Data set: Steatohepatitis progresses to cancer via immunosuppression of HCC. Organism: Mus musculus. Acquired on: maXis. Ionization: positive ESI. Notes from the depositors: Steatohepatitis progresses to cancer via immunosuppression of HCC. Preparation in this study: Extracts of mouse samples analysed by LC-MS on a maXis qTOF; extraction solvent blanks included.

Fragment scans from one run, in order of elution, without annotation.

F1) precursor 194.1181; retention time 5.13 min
83.0190	14
123.1135	14
134.9266	11
134.9467	8
135.0467	10
137.0121	10
171.9810	5
177.1038	13
194.1206	100

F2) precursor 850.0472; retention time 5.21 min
120.0809	7
129.0999	7
136.0699	8
138.0645	6
155.0798	6
171.1552	6
172.1168	6
198.1308	7
200.9453	11
243.1001	7
266.1421	10
286.9818	10
302.1991	6
332.1950	8
353.9412	6
356.2269	6
368.0130	8
403.0659	8
460.2419	7
462.3855	6
563.9932	6
585.8135	6
617.1570	6
639.2592	7
658.8849	6
672.2682	6
675.9700	16
706.8376	8
758.4632	6
759.4362	9
760.2668	6
790.1943	11
807.9965	100
809.0000	29
838.1083	6
846.5605	9

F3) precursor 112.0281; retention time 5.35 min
82.9791	6
84.0135	33
86.9747	10
90.0125	4
90.9463	10
93.0208	27
95.0465	7
96.9949	11
97.0099	5
97.0243	7
99.0209	43
100.0209	9
100.9892	7
103.0243	11
109.0264	8
109.0956	5
112.0279	100

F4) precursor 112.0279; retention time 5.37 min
89.0125	7
93.0188	44
98.0091	10
99.0191	21
103.0218	9
112.0281	100

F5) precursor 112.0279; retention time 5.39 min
75.0076	13
81.0332	11
84.0134	17
88.0051	10
88.0254	16
93.0211	28
95.9927	6
97.0085	9
99.0205	42
112.0285	100

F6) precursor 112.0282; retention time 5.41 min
75.0075	9
93.0206	51
97.0056	12
97.0194	7
99.0192	13
100.9420	5
103.8593	6
110.0614	9
112.0285	100

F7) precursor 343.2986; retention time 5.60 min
129.0658	5
137.9780	11
157.1033	5
163.0458	6
167.0211	8
179.1028	5
183.1740	14
203.1276	6
223.1748	5
238.8972	6
240.2348	100
241.2400	23
243.2372	6
251.9615	4
252.1846	8
288.0664	7
299.0516	10
317.2170	6
341.2601	15

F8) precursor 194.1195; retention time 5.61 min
112.9870	19
120.0833	42
130.9995	37
135.0445	100
149.0097	11
152.9455	26
153.0789	23
167.0200	27
167.9556	19
192.1328	32

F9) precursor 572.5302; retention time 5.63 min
136.0777	5
164.9824	5
167.0233	10
168.0466	5
218.9604	5
221.1064	10
291.6835	6
296.0215	6
313.0387	5
337.1975	6
339.0388	5
339.9128	5
351.0862	5
354.1002	6
354.1519	5
357.2188	5
390.0318	5
395.4884	7
399.8607	6
419.0542	5
422.7388	6
426.1707	5
433.1487	6
444.9920	5
446.8026	5
453.9453	7
487.3686	5
503.1506	7
516.2861	5
526.5095	100
526.9268	5
527.0115	46
528.5134	11
539.2859	7
547.0166	5
565.1792	6

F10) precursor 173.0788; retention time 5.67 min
87.9526	5
88.0114	6
122.9684	9
132.0055	8
132.1000	7
140.0449	10
141.9973	10
149.0124	8
150.0160	32
151.9365	8
155.1032	10
167.0198	9
173.0791	100

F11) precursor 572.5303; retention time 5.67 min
93.0205	9
131.0035	13
140.0643	7
174.0154	6
241.0461	7
244.0521	7
289.0224	8
289.0526	7
290.9377	8
306.1702	10
321.9278	10
329.2129	6
339.9413	7
341.9355	6
397.1593	6
398.6896	11
442.4828	7
453.1792	6
480.1753	8
481.9939	6
490.1163	6
498.9367	8
504.2720	6
517.0652	6
526.3999	21
526.5063	100
527.0070	17
530.7357	6
531.8998	8
535.5287	15
539.3637	6
544.0944	9
546.8284	7
552.0292	6
565.9647	12
568.9355	7

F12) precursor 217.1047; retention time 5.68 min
84.9597	45
110.9058	34
131.0001	100
147.0057	55
147.9156	61
149.0260	48
151.9345	52
152.9737	53
174.9945	34
177.0066	32
185.0008	21
195.0210	53

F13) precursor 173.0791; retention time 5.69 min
130.0554	4
131.9321	10
132.0053	8
137.0132	11
139.0179	8
149.9919	7
173.0798	100

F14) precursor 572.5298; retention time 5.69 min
121.0658	8
131.0032	31
149.0146	20
161.0132	9
166.9861	9
185.0879	14
190.0382	12
226.1555	10
234.9668	11
236.9341	11
250.9137	10
256.9726	10
259.0905	14
279.2108	10
316.0969	8
322.9743	9
331.0255	10
335.2163	10
337.2145	10
350.8458	10
395.4764	11
441.2032	9
442.4752	10
451.4822	11
487.2470	9
493.3456	9
507.4931	12
507.9269	10
509.2386	9
526.5063	100
527.0149	24
527.6304	9
527.6938	8
528.4158	8
535.5163	9
540.5099	10

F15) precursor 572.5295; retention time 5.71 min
129.0983	6
130.9993	23
132.0079	8
166.9537	7
167.0312	6
173.1292	7
193.0532	8
228.9787	6
237.1110	6
246.1140	7
248.9128	6
295.2364	7
311.1740	7
312.0522	6
325.2133	7
336.0725	9
385.2172	7
395.4568	12
411.1841	6
433.5028	12
443.9868	8
476.9861	8
498.5248	6
505.0130	7
506.2127	8
526.5069	100
527.0118	9
527.1131	8
528.3069	6
535.5198	9
536.4904	6
540.5104	6
547.5145	8
549.4640	7
566.9185	6
570.6165	6

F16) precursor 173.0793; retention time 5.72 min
128.1039	4
131.9985	7
132.9833	5
149.9438	10
150.0128	19
151.9371	9
160.9865	10
161.0369	8
173.0787	100

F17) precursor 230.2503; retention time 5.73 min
86.0940	12
126.0118	14
139.0099	7
177.0087	8
181.0019	8
210.1084	13
230.2477	100

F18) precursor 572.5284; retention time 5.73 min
112.9910	10
131.0020	20
137.0776	10
149.0099	10
179.0476	18
188.0315	15
197.1311	12
230.2475	12
243.1326	11
269.1401	14
307.1800	12
316.0726	16
365.6584	16
368.2225	12
386.4714	11
387.2118	10
408.9918	10
445.3378	14
451.4851	12
458.1385	16
463.0783	12
488.7022	11
493.1847	11
505.1719	14
507.4855	15
514.9810	13
517.1318	12
517.7877	14
526.5093	100
527.0105	38
537.6276	11
545.9519	14
551.0736	11
552.0101	11
554.2491	14
569.2412	12

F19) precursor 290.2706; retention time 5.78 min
80.9469	8
107.0481	12
133.0689	12
149.0159	17
166.0846	15
168.1397	13
217.0722	12
221.0318	10
223.0502	8
242.2456	47
243.1133	25
243.1407	14
244.1489	12
284.0435	7
290.2722	100

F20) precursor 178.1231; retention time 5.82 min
91.0549	22
98.9894	16
119.0461	11
131.0035	33
135.1182	11
149.0131	40
167.0259	16
178.1248	100

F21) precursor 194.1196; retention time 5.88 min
115.0926	9
135.0489	13
147.0271	13
151.1490	7
152.9451	8
168.9697	5
170.0723	8
171.0301	7
176.0098	9
183.1228	10
190.9683	9
192.1290	7
194.1184	100

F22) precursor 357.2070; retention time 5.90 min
81.0689	22
99.9870	11
135.0078	16
140.9981	10
143.0879	6
153.1351	11
155.0856	11
159.0815	13
205.0448	11
213.0802	8
248.2464	11
263.2357	9
265.2155	6
268.0638	10
286.2892	10
292.9302	21
314.2979	10
315.1949	9
315.3174	11
319.0616	10
319.1244	10
329.2066	6
336.1531	12
337.1988	7
354.3634	11
355.2240	9
355.2556	13
357.2107	100

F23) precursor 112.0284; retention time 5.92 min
75.0104	7
84.0145	9
90.0062	8
93.0211	37
102.0226	6
107.0224	10
112.0285	100

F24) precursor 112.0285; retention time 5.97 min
84.0175	5
90.0127	17
90.0304	8
93.0212	25
99.0216	9
105.9913	8
107.0242	7
112.0276	100

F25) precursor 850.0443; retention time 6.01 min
134.0441	7
175.9897	6
234.1353	7
260.1433	6
316.1378	7
330.1607	8
331.1140	6
372.2303	9
400.2306	8
400.4474	6
445.0811	7
472.9262	6
487.0766	7
514.4728	9
545.7266	11
552.8803	8
584.2472	7
589.9429	9
607.2233	8
611.2451	8
615.2346	9
623.4320	7
655.9716	8
675.9812	14
690.1895	7
708.8451	7
754.4003	6
764.8645	6
795.3117	7
802.0653	7
806.4323	6
807.8454	7
807.9948	100
809.0040	19
835.9375	7
850.0429	32

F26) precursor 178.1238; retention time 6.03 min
84.9560	3
85.0280	5
99.0442	14
119.0454	7
120.0483	7
130.9996	6
138.8766	5
149.0130	11
161.0728	5
164.9870	5
167.0284	16
176.0783	10
178.1209	100

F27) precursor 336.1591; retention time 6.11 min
85.0994	8
110.9767	15
113.0659	16
123.1148	14
126.1227	12
136.0538	46
138.0574	23
139.0215	14
139.0531	10
140.1481	11
151.0147	8
152.0696	9
159.0283	8
163.0802	10
175.1543	13
184.0694	12
197.1421	10
201.0323	10
221.1526	9
223.0923	8
245.1017	15
252.9365	10
257.1757	11
263.0124	9
271.2098	11
289.2485	9
290.9522	9
292.0439	10
299.1309	10
300.2042	10
313.2027	9
317.1765	11
317.2186	16
321.2082	9
334.2818	23
336.1570	100

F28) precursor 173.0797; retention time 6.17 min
84.0148	13
99.0037	12
113.0350	13
126.0197	10
130.0625	17
131.9336	9
140.0242	17
143.9979	8
173.0816	100

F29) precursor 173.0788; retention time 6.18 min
116.0003	8
149.9398	5
149.9597	7
150.0153	18
153.0882	12
167.0263	8
171.1797	8
173.0811	100

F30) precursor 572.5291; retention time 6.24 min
112.9936	9
128.9541	7
136.0745	7
141.0954	9
147.1168	7
149.0135	13
183.0004	10
230.1482	6
235.1434	9
268.9161	6
280.2262	7
289.0245	9
299.9078	6
303.2305	8
319.1993	7
332.2319	8
342.9172	7
366.1586	8
376.6611	9
381.9782	7
401.1609	7
414.4832	6
424.4758	10
482.1714	8
496.3281	8
506.2036	6
517.0028	7
519.9663	7
522.7630	10
526.5110	100
527.0050	13
527.4503	8
531.4907	7
535.5082	8
543.4977	7
570.3328	6

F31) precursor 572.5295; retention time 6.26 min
131.0017	9
149.0127	18
153.0051	9
164.1537	12
193.0730	11
229.9206	9
242.1830	10
247.1445	9
247.9323	12
251.1300	10
252.0632	14
287.0381	10
311.1812	11
312.9205	9
330.9112	10
359.9336	9
371.2236	9
377.9665	9
433.2188	10
442.4913	15
447.1161	9
449.2556	9
463.2352	9
470.1269	10
481.0953	14
504.2318	17
513.5825	10
526.5054	100
526.9737	9
528.5059	13
535.5062	9
536.0220	9
539.4979	10
545.9183	9
565.2556	9
565.9674	14

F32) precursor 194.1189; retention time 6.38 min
117.0872	38
120.0821	38
134.8870	47
135.0100	39
135.0476	42
149.0089	52
158.0301	47
164.9849	26
167.0656	33
170.9745	41
179.0873	17
184.0888	35
185.0239	100
186.8288	21
186.9593	21

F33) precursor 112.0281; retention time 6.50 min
80.0069	8
84.0189	31
93.0211	50
97.0133	13
97.0308	13
98.0200	11
99.0221	44
100.0098	15
105.1336	6
109.0133	16
112.0282	100

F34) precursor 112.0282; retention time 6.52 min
75.0083	10
93.0194	16
99.0209	18
112.0265	100

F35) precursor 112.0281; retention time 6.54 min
75.0084	8
93.0193	59
98.9459	8
99.0192	19
100.0326	9
103.0193	7
104.9737	13
112.0283	100

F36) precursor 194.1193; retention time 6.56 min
75.0413	12
89.0599	11
103.0484	13
114.0231	16
131.0023	9
135.0446	36
147.1723	5
149.0121	11
152.9319	10
170.9624	11
174.9786	8
177.0111	10
177.0898	8
192.0469	14
194.1196	100

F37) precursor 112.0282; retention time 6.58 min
84.0149	6
88.0252	7
90.0126	9
93.0200	39
97.0054	6
99.0183	6
107.0218	7
109.0321	6
112.0272	100

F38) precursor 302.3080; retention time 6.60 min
84.0418	5
91.0537	9
124.9974	6
140.0153	7
171.1207	6
202.1110	14
240.2506	5
242.2519	3
242.9715	3
261.0620	3
270.1399	6
278.8823	6
282.0137	3
284.2868	4
285.2145	6
300.1532	5
302.3073	100

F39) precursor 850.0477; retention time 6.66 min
104.1083	19
125.0053	11
183.0080	7
189.9591	7
193.9986	10
223.1502	8
229.1199	11
242.1155	9
256.9745	9
319.9349	8
385.2757	10
401.3718	8
431.2230	18
436.9464	8
437.1929	9
451.1977	8
470.7603	11
509.2145	11
535.2973	10
538.2736	9
569.1166	8
600.2168	7
666.7873	9
675.9587	14
705.9211	8
708.7207	9
737.7173	9
765.6810	11
787.4213	8
807.7164	9
807.9963	100
809.0057	19
820.4114	11
835.1270	9
838.8334	14
850.0509	28

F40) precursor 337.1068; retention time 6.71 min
83.0819	7
110.1066	6
123.0128	6
127.1504	8
176.0099	12
189.0567	9
195.1356	8
202.0106	9
212.9213	7
215.1391	6
244.9943	6
276.0951	9
281.0089	9
289.2283	10
290.2649	12
291.2761	6
293.2335	7
303.1137	4
303.1846	6
303.7386	9
305.2458	7
308.9870	7
313.0989	7
314.2148	7
315.0880	5
333.0116	7
335.2216	6
337.1027	100
